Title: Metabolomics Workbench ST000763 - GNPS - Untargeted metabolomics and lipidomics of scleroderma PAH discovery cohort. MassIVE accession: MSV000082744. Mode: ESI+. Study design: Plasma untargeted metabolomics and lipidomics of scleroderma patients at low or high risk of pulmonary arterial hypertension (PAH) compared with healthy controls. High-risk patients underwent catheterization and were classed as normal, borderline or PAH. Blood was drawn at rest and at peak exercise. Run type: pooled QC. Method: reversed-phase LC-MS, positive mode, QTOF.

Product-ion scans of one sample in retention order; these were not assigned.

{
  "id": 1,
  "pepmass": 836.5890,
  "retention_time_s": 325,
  "peaks": [[184.072, 13], [778.534, 100], [836.592, 32]]
}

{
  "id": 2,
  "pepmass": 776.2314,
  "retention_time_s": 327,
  "peaks": [[223.063, 7], [266.999, 8], [281.051, 21], [297.083, 7], [341.018, 18], [355.070, 48], [371.102, 48], [415.036, 3], [429.088, 25], [445.120, 28], [503.108, 19], [519.137, 6], [741.193, 20], [776.231, 100]]
}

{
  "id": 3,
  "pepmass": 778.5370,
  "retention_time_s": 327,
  "peaks": [[184.073, 19], [281.052, 2], [341.017, 2], [355.072, 4], [356.071, 2], [357.069, 3], [371.103, 4], [372.098, 2], [373.099, 4], [431.090, 2], [447.117, 2], [505.108, 2], [743.199, 3], [778.538, 100]]
}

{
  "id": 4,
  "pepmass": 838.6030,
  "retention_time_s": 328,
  "peaks": [[184.073, 12], [780.550, 100], [838.600, 25]]
}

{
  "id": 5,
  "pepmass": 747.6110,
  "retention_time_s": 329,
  "peaks": [[184.074, 47], [689.561, 85], [729.584, 3], [747.601, 100]]
}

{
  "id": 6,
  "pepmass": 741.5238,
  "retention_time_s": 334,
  "peaks": [[184.074, 20], [558.483, 50], [569.452, 18], [600.492, 6], [682.475, 100], [693.451, 8], [730.537, 75]]
}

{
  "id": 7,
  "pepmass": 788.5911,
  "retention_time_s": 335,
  "peaks": [[184.074, 14], [730.537, 100], [788.589, 22]]
}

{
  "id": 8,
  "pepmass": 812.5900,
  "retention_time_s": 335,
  "peaks": [[184.073, 17], [627.526, 10], [752.507, 4], [754.538, 100], [794.606, 4]]
}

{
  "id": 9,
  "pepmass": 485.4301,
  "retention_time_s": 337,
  "peaks": [[59.064, 26], [100.115, 2], [172.974, 1], [272.284, 1], [386.237, 4], [450.438, 4], [485.434, 100]]
}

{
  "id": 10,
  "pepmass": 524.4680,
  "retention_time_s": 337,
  "peaks": [[83.089, 4], [100.113, 45], [184.069, 4], [506.370, 2], [507.383, 2], [524.468, 100]]
}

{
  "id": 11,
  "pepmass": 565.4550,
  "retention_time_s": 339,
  "peaks": [[59.063, 29], [429.372, 27], [489.391, 81], [505.441, 6], [565.457, 100]]
}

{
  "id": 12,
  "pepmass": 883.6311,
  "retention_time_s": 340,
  "peaks": [[184.076, 13], [304.020, 5], [578.528, 8], [601.523, 4], [623.501, 4], [629.291, 6], [649.512, 4], [720.422, 5], [781.544, 12], [782.535, 5], [782.563, 5], [823.523, 48], [825.646, 6], [883.621, 100]]
}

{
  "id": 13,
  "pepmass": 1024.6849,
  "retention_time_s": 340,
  "peaks": [[264.270, 11], [502.500, 6], [520.507, 68], [538.515, 13], [640.336, 3], [682.561, 5], [778.539, 9], [844.581, 3], [844.622, 16], [862.630, 10], [936.604, 4], [1006.661, 68], [1006.760, 2], [1024.678, 100]]
}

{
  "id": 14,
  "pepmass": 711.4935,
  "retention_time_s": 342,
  "peaks": [[59.066, 8], [528.484, 14], [528.534, 2], [652.443, 1], [652.455, 5], [652.481, 4], [652.498, 3], [652.524, 1], [703.591, 4], [711.498, 100]]
}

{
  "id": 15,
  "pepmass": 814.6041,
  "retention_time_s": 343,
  "peaks": [[184.073, 14], [756.552, 100], [814.602, 28]]
}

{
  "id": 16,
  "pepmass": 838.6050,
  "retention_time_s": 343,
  "peaks": [[184.074, 12], [780.552, 100], [838.603, 18]]
}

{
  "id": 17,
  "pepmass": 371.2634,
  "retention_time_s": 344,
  "peaks": [[86.098, 3], [104.109, 2], [118.921, 5], [129.056, 10], [135.926, 2], [136.930, 3], [162.946, 29], [166.065, 8], [197.121, 4], [222.021, 7], [239.139, 4], [264.271, 15], [362.257, 38], [371.264, 100]]
}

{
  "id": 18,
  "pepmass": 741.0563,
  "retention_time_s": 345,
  "peaks": [[184.072, 34], [542.490, 10], [552.499, 5], [573.486, 3], [595.453, 4], [595.474, 9], [666.474, 21], [666.494, 9], [682.460, 9], [703.570, 56], [719.450, 10], [719.482, 7], [725.558, 100], [741.048, 18]]
}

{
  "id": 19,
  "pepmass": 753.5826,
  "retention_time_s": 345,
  "peaks": [[184.073, 45], [542.487, 6], [619.481, 4], [620.474, 6], [666.482, 6], [667.498, 3], [694.454, 4], [703.576, 22], [704.574, 21], [725.556, 29], [726.559, 23], [743.463, 4], [744.474, 3], [753.585, 100]]
}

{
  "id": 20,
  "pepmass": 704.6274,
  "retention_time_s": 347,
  "peaks": [[86.098, 4], [125.000, 10], [184.073, 100], [185.075, 47], [686.566, 18], [702.329, 6]]
}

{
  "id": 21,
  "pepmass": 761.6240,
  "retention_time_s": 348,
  "peaks": [[184.073, 27], [703.573, 100]]
}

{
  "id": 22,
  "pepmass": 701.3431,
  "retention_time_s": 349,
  "peaks": [[184.075, 100], [683.554, 7]]
}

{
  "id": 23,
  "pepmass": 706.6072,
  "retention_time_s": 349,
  "peaks": [[184.073, 100], [185.076, 30], [186.078, 25], [187.080, 4], [688.572, 3]]
}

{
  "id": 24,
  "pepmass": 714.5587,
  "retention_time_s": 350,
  "peaks": [[184.073, 27], [542.490, 10], [573.483, 100], [666.480, 21], [703.570, 56]]
}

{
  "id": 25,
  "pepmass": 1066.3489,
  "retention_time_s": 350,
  "peaks": [[184.073, 17], [666.487, 4], [667.466, 6], [667.494, 5], [703.573, 100], [704.583, 49], [715.061, 4], [725.552, 62], [726.555, 18], [1066.345, 75]]
}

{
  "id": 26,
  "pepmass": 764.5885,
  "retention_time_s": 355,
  "peaks": [[184.073, 31], [337.274, 7], [579.530, 4], [623.502, 82], [706.536, 100]]
}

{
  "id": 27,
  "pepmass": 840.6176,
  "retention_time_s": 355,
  "peaks": [[184.073, 16], [782.567, 100]]
}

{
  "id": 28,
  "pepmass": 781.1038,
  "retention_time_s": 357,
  "peaks": [[124.999, 3], [184.073, 100], [185.077, 6]]
}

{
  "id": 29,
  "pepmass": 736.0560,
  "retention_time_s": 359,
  "peaks": [[184.073, 46], [185.080, 17], [186.075, 6], [186.085, 5], [502.512, 5], [520.518, 4], [521.502, 6], [546.535, 4], [552.531, 12], [676.523, 23], [706.523, 13], [708.475, 4], [732.561, 20], [736.052, 100]]
}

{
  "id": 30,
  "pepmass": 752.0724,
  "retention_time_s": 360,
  "peaks": [[146.984, 4], [184.075, 3], [476.318, 10], [478.324, 9], [479.339, 10], [528.515, 6], [549.489, 3], [550.478, 3], [568.508, 64], [569.499, 8], [692.497, 100], [693.483, 5], [693.513, 6]]
}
